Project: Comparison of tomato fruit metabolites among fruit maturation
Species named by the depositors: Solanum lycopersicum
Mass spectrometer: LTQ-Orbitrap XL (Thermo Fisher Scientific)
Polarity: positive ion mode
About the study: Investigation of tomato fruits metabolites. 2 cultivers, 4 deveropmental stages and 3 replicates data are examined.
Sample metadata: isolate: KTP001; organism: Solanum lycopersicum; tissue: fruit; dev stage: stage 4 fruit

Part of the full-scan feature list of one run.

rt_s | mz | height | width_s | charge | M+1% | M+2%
87 | 132.081 | 5.8e4 | 11 | - | - | -
87 | 205.082 | 5.5e4 | 11 | - | - | -
87 | 457.083 | 5.2e4 | 19 | - | - | -
87 | 453.171 | 5.0e4 | 5 | - | - | -
87 | 603.072 | 4.7e4 | 11 | - | - | -
87 | 310.059 | 4.7e4 | 11 | - | - | -
87 | 132.138 | 3.8e4 | 8 | - | - | -
88 | 374.108 | 1.6e5 | 7 | - | - | -
88 | 578.017 | 7.2e4 | 18 | - | - | -
88 | 214.071 | 3.9e4 | 5 | - | - | -
89 | 147.044 | 2.1e5 | 8 | - | - | -
89 | 408.186 | 2.0e5 | 11 | - | - | -
89 | 123.044 | 1.8e5 | 6 | - | - | -
89 | 369.129 | 1.5e5 | 6 | - | - | -
89 | 458.166 | 1.1e5 | 8 | - | - | -
89 | 577.947 | 7.0e4 | 33 | - | - | -
89 | 276.144 | 5.9e4 | 10 | - | - | -
89 | 577.929 | 5.7e4 | 20 | - | - | -
89 | 136.508 | 3.9e4 | 16 | - | - | -
90 | 119.049 | 1.1e5 | 7 | - | - | -
90 | 524.198 | 8.1e4 | 8 | - | - | -
90 | 410.159 | 7.1e4 | 8 | - | - | -
90 | 577.752 | 7.0e4 | 12 | - | - | -
90 | 198.508 | 5.7e4 | 22 | - | - | -
90 | 794.031 | 3.7e4 | 20 | - | - | -
90 | 199.386 | 3.6e4 | 22 | - | - | -
91 | 206.102 | 3.0e5 | 7 | 1 | 8 | -
91 | 133.099 | 2.3e5 | 12 | - | - | -
91 | 474.218 | 1.4e5 | 12 | 1 | 27 | -
91 | 327.045 | 1.4e5 | 11 | - | - | -
91 | 307.186 | 1.0e5 | 5 | - | - | -
91 | 182.084 | 9.0e4 | 10 | - | - | -
91 | 578.148 | 6.9e4 | 10 | - | - | -
91 | 577.967 | 6.6e4 | 14 | - | - | -
91 | 366.133 | 5.3e4 | 6 | - | - | -
91 | 457.070 | 5.0e4 | 11 | - | - | -
91 | 397.056 | 4.6e4 | 33 | - | - | -
91 | 313.176 | 4.5e4 | 7 | - | - | -
91 | 335.806 | 4.3e4 | 10 | - | - | -
91 | 658.183 | 4.2e4 | 8 | - | - | -
91 | 199.322 | 3.6e4 | 34 | - | - | -
91 | 214.048 | 3.6e4 | 5 | - | - | -
91 | 172.153 | 3.6e4 | 15 | - | - | -
91 | 362.217 | 3.5e4 | 9 | - | - | -
93 | 294.118 | 3.0e5 | 7 | - | - | -
93 | 276.108 | 1.5e5 | 7 | - | - | -
93 | 414.176 | 7.3e4 | 5 | - | - | -
93 | 327.036 | 6.6e4 | 14 | - | - | -
93 | 332.074 | 6.3e4 | 7 | - | - | -
93 | 278.087 | 6.2e4 | 9 | - | - | -
94 | 327.040 | 1.1e5 | 14 | - | - | -
94 | 577.892 | 5.1e4 | 20 | - | - | -
94 | 237.087 | 4.5e4 | 22 | - | - | -
94 | 186.076 | 3.8e4 | 18 | - | - | -
94 | 577.731 | 3.7e4 | 14 | - | - | -
95 | 356.137 | 2.1e5 | 7 | 1 | 17 | -
95 | 122.068 | 2.1e5 | 9 | - | - | -
95 | 194.085 | 1.9e5 | 9 | - | - | -
95 | 362.086 | 1.2e5 | 7 | - | - | -
95 | 139.050 | 8.3e4 | 7 | - | - | -
95 | 578.085 | 5.8e4 | 15 | - | - | -
95 | 109.101 | 3.8e4 | 6 | - | - | -
96 | 370.153 | 1.4e5 | 10 | - | - | -
96 | 166.072 | 1.3e5 | 9 | - | - | -
96 | 577.917 | 6.7e4 | 12 | - | - | -
96 | 206.026 | 4.2e4 | 8 | - | - | -
97 | 328.125 | 1.4e5 | 9 | - | - | -
97 | 208.100 | 6.0e4 | 9 | - | - | -
99 | 339.155 | 2.3e5 | 8 | 1 | 25 | -
99 | 137.059 | 6.5e4 | 9 | - | - | -
100 | 578.000 | 8.4e4 | 7 | - | - | -
100 | 249.046 | 4.0e4 | 22 | - | - | -
101 | 268.115 | 1.1e5 | 8 | - | - | -
101 | 327.053 | 7.2e4 | 13 | - | - | -
101 | 378.081 | 5.3e4 | 9 | - | - | -
101 | 192.055 | 3.9e4 | 32 | - | - | -
103 | 219.027 | 8.3e4 | 50 | - | - | -
103 | 551.196 | 5.2e4 | 9 | - | - | -
103 | 221.095 | 3.6e4 | 13 | - | - | -
104 | 253.128 | 1.3e5 | 8 | - | - | -
104 | 151.039 | 4.2e4 | 45 | - | - | -
104 | 578.075 | 4.1e4 | 8 | - | - | -
104 | 267.097 | 3.8e4 | 9 | - | - | -
104 | 284.018 | 3.6e4 | 60 | - | - | -
104 | 187.155 | 3.5e4 | 8 | - | - | -
105 | 322.107 | 1.0e5 | 9 | - | - | -
105 | 229.155 | 9.5e4 | 14 | - | - | -
105 | 162.058 | 6.5e4 | 12 | - | - | -
105 | 578.146 | 4.7e4 | 8 | - | - | -
105 | 168.102 | 3.4e4 | 9 | - | - | -
105 | 578.179 | 3.4e4 | 32 | - | - | -
107 | 153.060 | 2.0e5 | 7 | - | - | -
107 | 577.988 | 4.4e4 | 12 | - | - | -
108 | 577.934 | 5.4e4 | 6 | - | - | -
108 | 383.145 | 4.6e4 | 10 | - | - | -
108 | 577.957 | 4.3e4 | 26 | - | - | -
108 | 607.265 | 3.8e4 | 28 | - | - | -
108 | 235.184 | 3.7e4 | 18 | - | - | -
108 | 284.134 | 3.4e4 | 10 | - | - | -
108 | 269.088 | 3.4e4 | 9 | - | - | -
109 | 137.046 | 8.4e4 | 10 | - | - | -
109 | 167.070 | 4.9e4 | 14 | - | - | -
109 | 235.176 | 4.4e4 | 13 | - | - | -
109 | 578.118 | 4.0e4 | 19 | - | - | -
110 | 285.096 | 9.0e4 | 10 | - | - | -
110 | 125.096 | 3.4e4 | 60 | - | - | -
112 | 322.055 | 2.5e5 | 13 | - | - | -
112 | 567.191 | 2.2e5 | 9 | 1 | 28 | -
112 | 153.054 | 9.1e4 | 10 | - | - | -
112 | 327.062 | 6.9e4 | 6 | - | - | -
112 | 142.009 | 4.6e4 | 13 | - | - | -
113 | 104.071 | 2.9e5 | 36 | 1 | 8 | -
113 | 152.059 | 8.6e4 | 11 | - | - | -
113 | 126.066 | 3.8e4 | 6 | - | - | -
113 | 152.060 | 3.4e4 | 12 | - | - | -
114 | 116.071 | 8.2e4 | 17 | - | - | -
114 | 453.187 | 6.9e4 | 13 | - | - | -
114 | 108.081 | 5.7e4 | 13 | - | - | -
114 | 319.079 | 5.0e4 | 13 | - | - | -
114 | 578.279 | 5.0e4 | 10 | - | - | -
114 | 299.074 | 4.3e4 | 11 | - | - | -
114 | 254.102 | 3.4e4 | 38 | - | - | -
116 | 322.150 | 1.2e5 | 10 | - | - | -
116 | 199.308 | 8.0e4 | 7 | - | - | -
116 | 380.155 | 5.1e4 | 12 | - | - | -
116 | 119.070 | 4.5e4 | 12 | - | - | -
116 | 424.145 | 4.3e4 | 13 | - | - | -
118 | 298.150 | 1.3e5 | 15 | - | - | -
118 | 614.229 | 6.2e4 | 15 | - | - | -
118 | 199.097 | 5.4e4 | 22 | - | - | -
118 | 577.974 | 3.4e4 | 16 | 3 | 92 | -
119 | 348.129 | 1.0e5 | 12 | 1 | 15 | -
119 | 174.076 | 5.1e4 | 15 | - | - | -
119 | 131.070 | 3.4e4 | 41 | - | - | -
121 | 325.113 | 1.3e5 | 17 | - | - | -
121 | 199.305 | 8.3e4 | 22 | - | - | -
121 | 378.139 | 4.7e4 | 15 | - | - | -
122 | 452.176 | 1.4e5 | 15 | - | - | -
122 | 130.526 | 1.1e5 | 49 | - | - | -
122 | 385.092 | 6.0e4 | 51 | - | - | -
122 | 122.537 | 4.0e4 | 13 | - | - | -
122 | 217.107 | 3.8e4 | 18 | - | - | -
122 | 473.106 | 3.4e4 | 16 | - | - | -
124 | 123.080 | 1.3e5 | 85 | - | - | -
124 | 212.092 | 7.5e4 | 27 | - | - | -
124 | 135.065 | 5.2e4 | 14 | - | - | -
124 | 302.069 | 5.1e4 | 20 | - | - | -
124 | 197.081 | 3.7e4 | 28 | - | - | -
124 | 318.191 | 3.5e4 | 22 | - | - | -
124 | 578.097 | 3.5e4 | 15 | - | - | -
125 | 380.149 | 1.1e5 | 28 | 1 | 16 | -
125 | 314.145 | 1.0e5 | 16 | 1 | 12 | -
125 | 297.118 | 8.6e4 | 14 | - | - | -
125 | 171.102 | 7.9e4 | 45 | - | - | -
125 | 578.046 | 5.9e4 | 21 | - | - | -
125 | 149.023 | 4.3e4 | 43 | - | - | -
125 | 137.096 | 4.2e4 | 48 | - | - | -
125 | 152.071 | 3.8e4 | 20 | - | - | -
125 | 139.075 | 3.7e4 | 62 | - | - | -
126 | 184.060 | 2.0e5 | 13 | - | - | -
126 | 200.044 | 6.3e4 | 24 | - | - | -
128 | 578.343 | 5.1e4 | 15 | - | - | -
128 | 578.286 | 4.2e4 | 18 | - | - | -
128 | 578.311 | 4.0e4 | 18 | - | - | -
129 | 153.091 | 4.5e4 | 14 | - | - | -
129 | 204.123 | 3.9e4 | 49 | - | - | -
129 | 578.417 | 3.4e4 | 12 | - | - | -
131 | 168.102 | 5.1e4 | 11 | - | - | -
131 | 139.112 | 3.8e4 | 123 | - | - | -
132 | 327.058 | 6.9e4 | 15 | - | - | -
132 | 259.129 | 5.4e4 | 18 | - | - | -
132 | 109.065 | 4.6e4 | 36 | - | - | -
132 | 197.117 | 4.3e4 | 35 | - | - | -
132 | 578.502 | 4.1e4 | 10 | - | - | -
132 | 578.403 | 3.8e4 | 10 | - | - | -
132 | 255.159 | 3.6e4 | 48 | - | - | -
133 | 245.006 | 1.6e5 | 21 | - | - | -
133 | 151.075 | 9.5e4 | 14 | - | - | -
133 | 155.107 | 7.9e4 | 72 | - | - | -
133 | 342.139 | 5.8e4 | 14 | - | - | -
133 | 111.080 | 5.8e4 | 35 | - | - | -
133 | 110.060 | 4.9e4 | 21 | - | - | -
133 | 115.075 | 4.8e4 | 87 | - | - | -
133 | 211.133 | 3.9e4 | 79 | - | - | -
133 | 179.107 | 3.7e4 | 18 | - | - | -
133 | 382.029 | 3.5e4 | 52 | - | - | -
133 | 125.060 | 3.4e4 | 55 | - | - | -
135 | 224.076 | 2.6e5 | 19 | 1 | 10 | -
135 | 189.039 | 1.9e5 | 19 | - | - | -
135 | 161.045 | 1.4e5 | 18 | - | - | -
135 | 539.131 | 4.3e4 | 17 | - | - | -
135 | 187.126 | 3.8e4 | 52 | - | - | -
136 | 143.034 | 1.7e5 | 30 | - | - | -
136 | 247.129 | 5.0e4 | 11 | - | - | -
136 | 578.355 | 5.0e4 | 11 | - | - | -
136 | 578.272 | 4.7e4 | 18 | - | - | -
136 | 286.140 | 3.8e4 | 17 | - | - | -
136 | 102.128 | 3.8e4 | 21 | - | - | -
136 | 245.138 | 3.5e4 | 19 | - | - | -
138 | 327.075 | 7.4e4 | 10 | - | - | -
